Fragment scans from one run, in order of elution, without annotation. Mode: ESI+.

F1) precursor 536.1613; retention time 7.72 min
[299.0592]=100
[281.0487]=52
[149.0436]=49
[415.0334]=40
[344.9739]=22
[359.0252]=17
[167.0540]=16
[223.0616]=10
[221.0824]=9
[239.0928]=6

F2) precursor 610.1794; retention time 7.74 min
[355.0673]=100
[285.0076]=29
[221.0825]=25
[299.0594]=21
[239.0929]=16
[149.0438]=13
[281.0490]=11
[400.9810]=8
[415.0339]=7
[418.9917]=7

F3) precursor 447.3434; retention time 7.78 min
[289.1758]=100
[431.1384]=77
[141.0626]=56
[391.1058]=50
[307.2098]=47
[389.1414]=29
[99.0894]=26
[429.2108]=26
[402.9797]=14
[85.0876]=13

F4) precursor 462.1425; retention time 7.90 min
[445.1719]=100
[417.2286]=14
[443.9465]=13
[419.0912]=5
[399.3326]=4
[453.9044]=3
[381.1168]=3
[418.1228]=3
[401.9963]=3
[414.1144]=3

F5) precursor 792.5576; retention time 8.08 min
[607.4879]=100
[605.5229]=20
[606.5709]=17
[775.3521]=7
[608.2015]=4
[774.3939]=3
[651.6603]=3
[748.7931]=3
[733.9523]=2

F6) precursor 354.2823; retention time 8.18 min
[103.0648]=100
[175.0365]=61
[337.2686]=33
[336.2970]=6
[267.1129]=4
[309.2285]=4
[294.1477]=3
[175.8127]=3

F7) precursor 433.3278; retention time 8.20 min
[98.9835]=100
[254.1152]=44
[332.1309]=32
[272.1259]=18
[388.1932]=13
[331.1272]=12
[210.9484]=9
[208.9514]=8
[212.9449]=2

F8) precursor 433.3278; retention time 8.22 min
[388.1159]=100
[415.2394]=71
[397.2906]=42
[320.8536]=41
[254.0270]=33
[322.8418]=31
[387.1519]=15
[388.9074]=11
[379.3327]=8
[416.1816]=7

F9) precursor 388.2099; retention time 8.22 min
[332.1309]=100
[331.1278]=25
[175.0139]=7
[163.0734]=6
[276.0697]=5
[232.0810]=3
[176.0164]=3
[231.0763]=3
[275.0658]=3

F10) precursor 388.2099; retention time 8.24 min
[332.0709]=100
[343.0490]=37
[331.1865]=30
[163.0418]=16
[370.1415]=14
[371.2138]=13
[325.2040]=9
[329.0613]=4
[343.9787]=4
[328.0253]=2

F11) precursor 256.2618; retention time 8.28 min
[239.1964]=100
[238.2289]=70
[221.1050]=37
[196.1675]=26
[203.1479]=21
[158.8102]=17
[197.0177]=16
[228.2071]=12
[200.1581]=12
[182.1429]=12

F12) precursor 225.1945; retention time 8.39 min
[207.1739]=100
[191.1926]=16
[182.1592]=15
[179.1794]=14
[165.1010]=13
[208.1873]=12
[168.0818]=12
[189.1707]=12
[197.1097]=9
[124.0875]=8

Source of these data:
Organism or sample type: Mus musculus
Material: lung
Strain: C57BL/6J
Method: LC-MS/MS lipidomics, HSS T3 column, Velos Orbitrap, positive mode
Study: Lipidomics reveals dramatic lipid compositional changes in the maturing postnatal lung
